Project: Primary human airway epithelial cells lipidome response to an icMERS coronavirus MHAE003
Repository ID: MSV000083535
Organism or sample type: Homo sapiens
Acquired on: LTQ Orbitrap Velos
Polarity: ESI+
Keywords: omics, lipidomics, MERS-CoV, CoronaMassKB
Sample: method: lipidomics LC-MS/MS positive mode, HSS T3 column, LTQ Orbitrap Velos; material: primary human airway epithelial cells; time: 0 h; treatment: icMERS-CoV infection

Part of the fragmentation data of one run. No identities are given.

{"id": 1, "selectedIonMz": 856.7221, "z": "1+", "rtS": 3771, "productMz": [673.6285, 797.6202, 184.0733, 676.6609, 146.9817, 672.6194, 682.8640, 353.8067, 440.8358, 533.0388, 571.9523, 446.3728, 150.9839, 777.0690, 303.9442, 157.0166, 252.0674, 473.4954], "rel": [100, 33, 17, 14, 10, 10, 6, 4, 4, 4, 4, 4, 4, 4, 4, 3, 3, 3]}

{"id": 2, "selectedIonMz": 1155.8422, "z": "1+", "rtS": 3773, "productMz": [1138.5555, 1150.0157, 1120.5439, 712.8588, 469.5479, 740.7233, 517.5105, 1025.1631, 1137.8896, 996.1974, 947.0190, 310.3326, 1097.0520, 773.2150, 742.0359, 618.5585, 998.0780, 669.8367, 595.7511, 505.8440, 1015.0814, 1080.2766, 817.0549, 1103.1780, 890.1758, 478.5121, 578.3824, 1021.8217], "rel": [100, 78, 64, 35, 33, 30, 29, 28, 28, 28, 27, 25, 25, 23, 22, 21, 21, 20, 20, 20, 19, 17, 17, 16, 16, 16, 15, 14]}

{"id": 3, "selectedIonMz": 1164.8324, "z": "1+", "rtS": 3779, "productMz": [678.9386, 1003.1488, 660.9190, 562.8536, 677.2623, 1002.0654, 940.9492, 1147.3490, 534.5397, 841.1587, 823.1304, 854.8976, 1001.0856, 653.2649, 661.5264, 919.2804, 1024.3606, 611.3162, 1061.1239, 1133.2983, 676.3983, 475.8897, 1078.4445, 616.3643, 586.2728, 675.0574, 1103.4371, 1060.2158], "rel": [100, 71, 32, 14, 11, 10, 10, 10, 9, 9, 9, 7, 7, 6, 6, 5, 5, 5, 5, 5, 4, 4, 4, 4, 4, 4, 4, 4]}

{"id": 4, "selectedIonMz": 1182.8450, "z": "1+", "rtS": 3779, "productMz": [1165.3617, 696.8973, 823.1379, 840.9088, 498.7405, 1083.1057, 1096.1638, 1151.0774, 814.5995, 1021.1505, 525.6438, 580.4708, 598.5890, 997.6215, 987.5978, 833.1006, 1003.1595, 1146.5178, 1139.2483, 424.4218, 427.4778, 551.1417, 287.0505, 1164.2744, 600.7172, 859.1935, 311.3723, 697.8839], "rel": [100, 74, 53, 51, 51, 48, 45, 45, 43, 42, 41, 39, 38, 33, 32, 31, 30, 29, 24, 24, 22, 21, 21, 21, 20, 19, 18, 18]}

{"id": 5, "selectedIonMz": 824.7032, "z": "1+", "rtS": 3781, "productMz": [765.8285, 764.8865, 683.7833, 184.0905, 806.8763, 641.7922], "rel": [100, 18, 17, 10, 4, 3]}

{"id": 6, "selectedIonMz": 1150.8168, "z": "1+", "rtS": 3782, "productMz": [664.9041, 647.0195, 664.0109, 644.9024, 1133.5605, 548.5748, 989.0657, 645.8229, 575.7178, 1091.2947, 827.0447, 893.5260, 662.9348, 571.4886, 1119.1627, 891.2748, 916.1195, 827.8990, 866.2139, 825.9363, 824.8638, 524.5780, 851.2480, 577.7560, 467.4183, 986.0138, 675.4093, 895.0450], "rel": [100, 62, 47, 44, 41, 33, 32, 29, 23, 23, 21, 19, 19, 18, 17, 16, 14, 14, 13, 13, 12, 12, 11, 11, 11, 11, 10, 10]}

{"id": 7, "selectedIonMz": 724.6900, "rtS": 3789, "productMz": [679.6790, 666.9071, 706.8915, 681.8456, 705.9578, 707.9142, 689.8702, 600.8774, 605.8153, 668.7175, 583.8465, 623.7469, 664.8918, 667.7592, 601.8088, 386.4753, 715.6930, 608.9651, 680.8447, 708.7173, 484.7498, 465.3781, 425.3761, 625.8369, 692.8611, 535.9254, 538.7917, 662.7368], "rel": [100, 90, 80, 46, 38, 25, 16, 13, 11, 10, 10, 8, 7, 7, 6, 5, 5, 5, 4, 4, 4, 4, 4, 4, 4, 4, 4, 3]}

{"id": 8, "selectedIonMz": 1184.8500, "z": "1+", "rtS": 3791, "productMz": [1023.1484, 1167.3319, 582.5358, 681.0010, 1024.2076, 860.7607, 699.0905, 815.8862, 1149.0085, 577.7668, 550.6504, 623.7167, 1166.4949, 837.0410, 579.5254, 851.3820, 679.9393, 844.9264, 944.2275, 697.9344, 646.8408, 1153.3291, 1168.1687, 600.6828, 874.9500, 556.4351, 509.8600, 677.9368], "rel": [100, 53, 18, 15, 15, 13, 13, 12, 12, 11, 10, 10, 9, 9, 9, 8, 8, 8, 7, 7, 7, 7, 6, 6, 5, 5, 5, 5]}

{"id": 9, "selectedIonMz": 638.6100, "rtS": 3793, "productMz": [283.2638, 311.2942, 282.2505, 281.2473, 620.6366, 323.3307, 339.3202, 338.3109, 267.2680, 300.3242, 604.6216, 422.7443, 466.4795, 178.9793, 236.0772, 301.9718, 384.0991, 160.0690], "rel": [100, 99, 57, 39, 24, 20, 17, 15, 11, 10, 8, 8, 7, 7, 7, 7, 7, 6]}

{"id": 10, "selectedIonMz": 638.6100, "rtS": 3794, "productMz": [341.4203, 620.8789, 621.8153, 603.8032, 281.3484, 337.4012, 619.9495, 604.8533, 526.4824, 352.6587, 508.6150, 610.9073, 396.4655, 603.1135, 582.4878, 564.8518, 536.8300, 551.0144], "rel": [100, 99, 35, 20, 20, 19, 15, 13, 9, 6, 6, 5, 4, 4, 4, 3, 3, 3]}

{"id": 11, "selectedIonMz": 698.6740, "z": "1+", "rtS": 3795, "productMz": [679.9488, 680.9254, 681.8065, 567.8404, 662.0187, 662.9413, 566.8046, 679.1398], "rel": [100, 76, 14, 11, 8, 7, 3, 3]}

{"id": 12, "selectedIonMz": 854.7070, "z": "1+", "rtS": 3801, "productMz": [184.0731, 671.6138, 795.6069, 185.0772, 670.6087], "rel": [100, 45, 27, 8, 6]}

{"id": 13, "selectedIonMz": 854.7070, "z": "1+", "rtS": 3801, "productMz": [795.9041, 713.9023, 836.8629, 794.9365, 184.2130, 837.8776], "rel": [100, 14, 14, 12, 8, 4]}

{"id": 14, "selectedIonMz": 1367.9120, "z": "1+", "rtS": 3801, "productMz": [820.7094, 822.8046, 1349.7620, 685.8759, 850.7562, 823.8207, 1190.2443, 961.0458, 549.0763, 986.8398, 846.7723, 773.7623, 1188.6400, 891.0662, 819.8855, 993.7654, 1111.2247, 876.8219, 1122.3553, 1333.0089, 985.0459, 794.9236, 518.9433, 1350.6029, 848.7959, 1124.2145, 520.1012, 547.6361], "rel": [100, 88, 81, 71, 60, 55, 54, 51, 42, 41, 40, 39, 37, 37, 36, 35, 34, 34, 33, 32, 31, 31, 29, 28, 28, 28, 27, 27]}

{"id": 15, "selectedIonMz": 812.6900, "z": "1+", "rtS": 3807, "productMz": [184.0733, 264.2687, 265.2721, 207.9980, 266.2749, 253.2723, 252.2686, 632.6268, 605.5490, 634.6414, 283.2837, 282.2790, 120.9661, 627.5316, 254.2755, 620.6257, 631.6213], "rel": [100, 71, 65, 34, 17, 14, 13, 13, 9, 9, 7, 6, 4, 4, 3, 3, 3]}

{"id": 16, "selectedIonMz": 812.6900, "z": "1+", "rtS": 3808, "productMz": [632.8389, 631.8411, 650.8259, 634.8680, 630.8276, 649.8723, 633.9121, 620.8291, 648.8700, 184.1215, 725.7003, 753.7938, 627.7783, 619.8538, 208.0503], "rel": [100, 30, 30, 13, 12, 10, 6, 5, 4, 4, 4, 4, 3, 3, 3]}

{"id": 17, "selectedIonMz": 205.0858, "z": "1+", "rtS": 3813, "productMz": [149.1225, 147.8651, 190.1899, 164.1765, 107.0921, 144.0965, 131.1118, 169.9942, 133.1459, 189.0140], "rel": [100, 17, 12, 11, 9, 8, 7, 6, 5, 4]}

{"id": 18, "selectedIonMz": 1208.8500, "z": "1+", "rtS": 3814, "productMz": [1191.2823, 1149.3558, 340.0294, 647.0317, 1011.5660, 1177.0441, 606.6769, 511.3593, 1192.0618, 1175.4053, 969.1003, 1146.3489, 309.3013, 1122.1703, 723.0199, 1002.5276, 790.7946, 442.0280, 575.8256, 549.9100, 1164.4894, 473.6730, 1020.1672, 896.7034, 940.7513, 788.8842, 743.7545, 578.6242], "rel": [100, 39, 30, 24, 23, 22, 22, 20, 20, 20, 18, 17, 16, 16, 16, 15, 15, 15, 14, 14, 14, 14, 14, 12, 12, 11, 11, 11]}

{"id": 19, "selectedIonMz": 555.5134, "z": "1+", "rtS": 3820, "productMz": [201.2187, 173.2104, 538.7737, 537.7214, 536.7725, 219.2428, 202.1730, 520.8348, 243.2753, 145.1710], "rel": [100, 30, 22, 16, 11, 9, 8, 6, 5, 5]}

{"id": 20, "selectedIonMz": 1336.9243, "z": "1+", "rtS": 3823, "productMz": [1318.8530, 1320.1232, 998.9775, 1175.1564, 842.0134, 1263.1660, 788.8470, 1171.4180, 810.8793, 894.1469, 1229.0719, 986.0103, 964.8018, 807.8689, 674.9177, 1088.2633, 1199.1155, 1193.5259, 1134.2821, 1064.1733, 1147.7426, 909.4218, 1245.9149, 1309.7747, 1293.5883, 1208.0865, 920.1677, 614.6582], "rel": [100, 81, 45, 43, 39, 38, 32, 28, 28, 26, 25, 25, 24, 23, 22, 21, 20, 19, 19, 19, 18, 16, 16, 15, 15, 15, 15, 14]}

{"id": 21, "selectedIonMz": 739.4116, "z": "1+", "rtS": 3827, "productMz": [722.3911, 340.1196, 720.8759, 609.0352, 640.8599, 683.8589, 366.2387, 723.1263, 641.8889, 620.0050, 618.7653], "rel": [100, 31, 16, 6, 5, 5, 4, 4, 3, 3, 3]}

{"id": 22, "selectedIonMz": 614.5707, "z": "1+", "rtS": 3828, "productMz": [497.5488, 292.3006, 496.5474, 551.5929, 118.1224, 371.3672, 514.0152, 357.0688, 192.2092, 549.7527, 147.9658, 202.2545, 157.9084, 184.1174], "rel": [100, 20, 16, 15, 6, 5, 5, 4, 4, 4, 3, 3, 3, 3]}

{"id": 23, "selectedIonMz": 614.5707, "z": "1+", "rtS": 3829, "productMz": [579.7499, 497.7495, 341.4185, 551.9062, 597.8299, 596.9113, 496.8239, 595.8740, 550.9149, 580.3860, 483.7215, 314.0789, 558.6643, 357.0449], "rel": [100, 86, 64, 28, 26, 23, 22, 8, 7, 6, 5, 5, 5, 3]}

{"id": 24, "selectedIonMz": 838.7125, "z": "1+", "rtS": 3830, "productMz": [655.6188, 184.0731, 146.9816, 207.9979, 654.6138, 779.6129, 615.6228, 120.9660, 773.5405, 264.2654, 125.0002, 95.0851], "rel": [100, 54, 46, 17, 14, 9, 7, 5, 5, 3, 3, 3]}

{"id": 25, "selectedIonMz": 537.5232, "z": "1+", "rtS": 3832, "productMz": [520.0497, 281.2785, 225.2633, 504.2495, 141.1066, 518.7953, 169.1846, 509.8337, 508.8208, 495.7135, 99.1146, 282.1722, 501.7711, 520.8132], "rel": [100, 85, 28, 22, 13, 12, 11, 10, 9, 6, 6, 6, 5, 3]}

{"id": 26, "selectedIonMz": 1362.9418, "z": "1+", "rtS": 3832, "productMz": [1345.9480, 1344.9137, 999.1559, 1303.7883, 825.8181, 1346.8569, 996.9564, 1189.5059, 493.6582, 756.7009, 1018.1447, 1070.2339, 709.7723, 1327.5249, 703.1895, 1065.9775, 886.9498, 987.7179, 930.8700, 380.9606, 336.9406, 860.1674, 484.5841, 540.7998, 1255.8062, 1289.8112, 1340.6713, 647.2399], "rel": [100, 80, 71, 42, 35, 33, 24, 22, 21, 21, 20, 19, 17, 16, 15, 15, 14, 14, 14, 13, 12, 11, 11, 10, 10, 9, 9, 8]}

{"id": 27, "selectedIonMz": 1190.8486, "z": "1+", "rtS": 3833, "productMz": [686.2153, 1029.1323, 686.9402, 1028.1781, 704.9591, 684.9866, 1088.1646, 1131.0658, 849.0193, 704.0106, 561.6146, 1079.1290, 708.0907, 1101.1694, 606.5022, 1174.6729, 746.9476, 1031.3613, 1011.0925, 940.1224, 702.9785, 868.5403, 903.0007, 503.8449, 878.1221, 545.7927, 1172.4366, 582.6782], "rel": [100, 93, 67, 66, 60, 58, 56, 56, 51, 49, 46, 45, 42, 41, 40, 37, 35, 29, 28, 27, 25, 22, 20, 19, 17, 17, 16, 15]}

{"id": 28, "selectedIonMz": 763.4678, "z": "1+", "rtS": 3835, "productMz": [407.4829, 746.7184, 184.0952, 322.0965, 578.7690, 746.0801, 745.0063, 506.2823, 621.9444, 185.1178, 507.3747, 622.8068, 283.1447, 665.8263, 508.3135], "rel": [100, 30, 20, 19, 13, 12, 8, 7, 6, 5, 4, 4, 4, 4, 3]}

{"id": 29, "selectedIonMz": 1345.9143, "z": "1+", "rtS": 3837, "productMz": [1328.3011, 798.9668, 637.6287, 1250.6219, 850.8948, 1314.4828, 1298.9666, 653.9700, 800.0371, 797.5454, 952.0334, 741.3186, 547.8994, 1270.2075, 1327.2456, 1055.2937, 753.6003, 1308.6525, 1200.4291, 1286.0579, 956.7317, 322.3342, 1086.2000, 551.6875, 824.1023, 722.9255, 1283.6392, 1048.9409], "rel": [100, 97, 80, 78, 66, 57, 50, 49, 44, 42, 40, 37, 35, 33, 29, 28, 28, 25, 24, 24, 23, 22, 21, 20, 19, 19, 19, 17]}

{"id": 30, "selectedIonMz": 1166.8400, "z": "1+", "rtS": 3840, "productMz": [1149.3047, 581.6780, 1109.6798, 564.7512, 680.9499, 630.5114, 1081.1471, 1115.5422, 507.7141, 477.9889, 590.8082, 604.9846, 649.0894, 900.9109, 838.8260, 321.2577, 662.0319, 579.7120, 254.2454, 797.8488, 1129.3151, 606.8667, 678.2491, 539.5104, 677.0847, 1148.1827, 592.6177, 636.6208], "rel": [100, 38, 36, 31, 28, 24, 23, 18, 18, 14, 13, 13, 13, 13, 12, 11, 11, 10, 10, 9, 9, 9, 9, 8, 8, 7, 7, 7]}

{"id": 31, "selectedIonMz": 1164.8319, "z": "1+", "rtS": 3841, "productMz": [1003.1432, 658.8508, 679.0513, 1147.7318, 630.6790, 661.0358, 840.1293, 1120.6100, 642.8335, 362.3336, 460.3814, 604.6925, 359.8352, 985.4725, 565.3702, 659.9121, 1099.6714, 683.8918, 1063.1581, 710.2261, 548.6950, 516.7559, 808.9491, 1076.5035, 998.9846, 562.6819, 880.9211, 271.6990], "rel": [100, 90, 66, 64, 59, 55, 42, 41, 39, 34, 28, 28, 23, 20, 19, 18, 18, 18, 17, 17, 17, 16, 15, 15, 15, 13, 12, 12]}

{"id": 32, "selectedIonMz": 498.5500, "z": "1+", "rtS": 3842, "productMz": [498.5514, 269.3033, 479.5384, 268.3001, 297.3347, 240.2687, 241.2719, 296.3312, 480.5418, 273.2981, 270.3068, 272.2948, 298.3380, 301.3294, 353.3971, 325.3656, 184.2059, 244.2634, 245.2668, 212.2371, 300.3257, 213.2407, 242.2755, 324.3623, 185.2094], "rel": [100, 55, 42, 41, 40, 32, 32, 23, 11, 7, 6, 5, 4, 4, 4, 4, 4, 4, 4, 3, 3, 3, 3, 2, 2]}

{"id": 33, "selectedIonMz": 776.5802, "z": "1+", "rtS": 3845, "productMz": [635.8573, 184.1654, 758.9779, 591.7461, 733.8802, 652.9478, 634.9250, 759.8041, 757.9886, 185.1921, 767.5363, 520.7280, 713.8661], "rel": [100, 81, 50, 26, 13, 11, 10, 10, 8, 6, 5, 4, 3]}

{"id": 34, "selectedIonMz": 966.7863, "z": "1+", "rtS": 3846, "productMz": [308.3840, 949.0957, 906.9080, 601.8281, 283.2447, 948.3217, 909.1101, 684.9233, 628.7712, 949.9381, 561.8484, 469.8084, 869.1810, 498.8624, 728.8160, 596.8517, 683.7212, 597.9334], "rel": [100, 16, 13, 8, 7, 6, 6, 6, 5, 4, 4, 4, 4, 3, 3, 3, 3, 3]}

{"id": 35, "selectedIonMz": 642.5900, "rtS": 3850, "productMz": [624.8819, 625.7564, 607.7723, 623.8865, 497.7365, 342.4127, 292.3661, 469.6736, 456.6856, 496.8176, 400.6645, 608.6279, 537.8168, 410.7008, 396.6865, 523.6309, 606.9722, 468.7706, 509.7874, 381.6643, 565.7823, 579.9899, 615.0693, 511.6783, 424.6851, 426.6830, 622.9333, 370.4583], "rel": [100, 67, 61, 56, 30, 30, 18, 12, 11, 11, 11, 9, 9, 7, 7, 5, 5, 5, 4, 4, 4, 4, 4, 4, 4, 4, 3, 3]}

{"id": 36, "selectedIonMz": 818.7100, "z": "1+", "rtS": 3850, "productMz": [184.0732, 185.0767, 186.0776], "rel": [100, 25, 15]}

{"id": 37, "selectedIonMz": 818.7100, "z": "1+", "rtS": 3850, "productMz": [184.1169, 633.8685, 800.9475, 185.1130, 186.1292, 187.2173, 632.8108, 801.9930], "rel": [100, 48, 45, 38, 24, 4, 4, 3]}

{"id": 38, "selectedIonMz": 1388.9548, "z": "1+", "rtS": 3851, "productMz": [1187.1880, 1024.2421, 1126.4314, 937.9403, 1192.2411, 1371.8202, 1110.4148, 1097.0317, 1037.1321, 713.9181, 1263.3297, 930.3843, 500.1151, 813.8672, 723.8361, 1135.4852, 1245.3604, 1237.8599, 655.0342, 492.9275, 1370.9507, 1318.7914, 581.3490, 839.2196, 907.2703, 1204.9070, 735.8907, 537.3764], "rel": [100, 48, 42, 41, 40, 33, 28, 27, 27, 25, 24, 23, 22, 20, 18, 18, 16, 15, 14, 13, 12, 12, 11, 10, 10, 10, 9, 9]}

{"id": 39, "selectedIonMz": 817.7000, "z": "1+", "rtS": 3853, "productMz": [184.1647, 799.9764, 185.1452, 186.1616, 632.8351], "rel": [100, 40, 32, 12, 12]}

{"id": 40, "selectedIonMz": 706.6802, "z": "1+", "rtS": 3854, "productMz": [184.0732, 185.0769, 581.3665, 579.7160, 553.6458, 620.9974, 543.7632, 589.3950, 107.0298, 493.1236, 393.2401, 211.7609, 386.2857, 136.9168, 168.8253, 329.7394, 90.1122], "rel": [100, 15, 4, 4, 4, 4, 4, 3, 3, 3, 3, 3, 3, 3, 3, 3, 3]}

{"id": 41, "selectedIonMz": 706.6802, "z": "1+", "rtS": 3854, "productMz": [649.7684, 689.9327, 184.0928, 631.8975, 689.0015, 581.6149, 651.6140, 647.8091, 690.8295, 660.0375, 660.9106, 566.9304, 580.6589, 185.1999, 551.7193, 672.0239, 678.9479, 630.9049, 675.3187, 680.3168, 186.1777, 462.5419, 620.2707, 522.8667, 621.7953, 589.1828, 169.1909, 672.8350], "rel": [100, 67, 63, 56, 37, 25, 21, 20, 18, 18, 15, 14, 14, 12, 12, 10, 9, 8, 6, 6, 6, 6, 6, 6, 5, 5, 5, 5]}

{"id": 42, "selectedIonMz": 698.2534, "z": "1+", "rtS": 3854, "productMz": [225.0428, 221.0842, 149.0448, 239.0947, 299.0617, 167.0554, 281.0511, 295.1029, 285.0094, 227.0218, 355.0698, 209.0113], "rel": [100, 82, 66, 56, 50, 26, 25, 9, 6, 6, 5, 4]}

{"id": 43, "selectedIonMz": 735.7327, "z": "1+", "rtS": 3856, "productMz": [648.8074, 630.8046, 184.1101, 717.8499, 594.8326, 718.8142, 716.9669, 677.9224, 185.1367], "rel": [100, 43, 35, 14, 9, 6, 5, 4, 3]}

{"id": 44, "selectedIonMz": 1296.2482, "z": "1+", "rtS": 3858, "productMz": [1261.7483, 800.9719, 1278.3625, 1252.6411, 1260.4669, 1038.3910, 1251.1979, 961.8445, 1236.2559, 1056.0018, 908.1985, 1266.1184, 1238.4294, 809.8070, 1040.1095, 888.9360, 1033.4733, 686.6428, 1106.7393, 641.0050, 549.6110, 1287.3486, 1250.1589, 1124.7291, 727.2896, 1117.7705, 1269.1539, 709.7932], "rel": [100, 48, 46, 38, 36, 36, 35, 35, 35, 31, 28, 26, 25, 24, 24, 23, 21, 21, 14, 13, 13, 12, 11, 10, 10, 9, 9, 9]}

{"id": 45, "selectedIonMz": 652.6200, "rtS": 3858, "productMz": [635.7184, 634.8047, 309.3847, 617.0746, 398.3813, 607.8812, 636.6882, 632.9727, 468.7269, 594.6686], "rel": [100, 87, 58, 6, 5, 4, 4, 3, 3, 3]}

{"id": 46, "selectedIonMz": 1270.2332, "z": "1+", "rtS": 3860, "productMz": [1252.5522, 1132.0397, 1138.8940, 1238.2748, 711.7972, 970.4214, 1158.1858, 773.0815, 1016.0836, 984.2159, 1102.3422, 1138.1346, 1191.5389, 747.8757, 942.3754, 1088.4209, 588.0968, 626.9331, 669.7617, 1152.6288, 775.3748, 1212.6807, 890.4261, 262.0416, 797.8541, 534.4751, 667.9207, 1075.7776], "rel": [100, 74, 65, 50, 49, 43, 38, 33, 31, 26, 26, 25, 24, 22, 21, 21, 20, 20, 20, 19, 18, 18, 17, 16, 14, 14, 14, 12]}

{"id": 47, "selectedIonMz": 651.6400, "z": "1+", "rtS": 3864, "productMz": [633.8530, 634.8084, 633.1610, 365.4213, 631.9032], "rel": [100, 25, 12, 6, 5]}

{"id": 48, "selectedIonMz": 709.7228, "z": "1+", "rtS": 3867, "productMz": [653.5052, 597.4443, 184.0717, 292.2984, 106.9065, 617.7283, 185.0782, 139.0966, 322.9716, 176.8540, 267.0728], "rel": [100, 24, 9, 8, 5, 5, 5, 4, 4, 4, 4]}

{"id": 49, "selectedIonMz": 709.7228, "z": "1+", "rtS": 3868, "productMz": [653.7614, 622.7356, 691.8958, 692.9083, 690.9963, 604.8418, 674.9437, 651.8887, 664.6538, 633.8434, 649.8418, 673.9863, 292.3640, 623.5204, 654.5656, 631.8999, 693.7001, 646.8762, 577.7443], "rel": [100, 37, 37, 31, 21, 17, 8, 8, 6, 6, 5, 5, 4, 4, 4, 4, 4, 3, 3]}

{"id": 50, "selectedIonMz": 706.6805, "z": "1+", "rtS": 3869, "productMz": [688.9529, 648.8953, 580.6168, 630.8370, 659.9640, 579.6940, 658.9918, 184.1484, 689.8843, 565.7432, 463.7186, 687.9897, 454.4297, 185.1021, 453.3415, 662.1595, 671.8513, 581.7712], "rel": [100, 55, 39, 35, 21, 21, 21, 19, 17, 7, 6, 6, 5, 5, 4, 4, 4, 3]}

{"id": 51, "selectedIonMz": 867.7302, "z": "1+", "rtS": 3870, "productMz": [807.9062, 184.1591, 808.9138, 849.9840, 497.7845, 496.7310, 726.9065, 806.9552, 498.8156, 682.9293, 660.9014, 684.9739, 780.8682, 824.9453, 683.9919, 782.9193], "rel": [100, 99, 91, 58, 28, 21, 9, 9, 8, 7, 5, 5, 5, 5, 4, 3]}
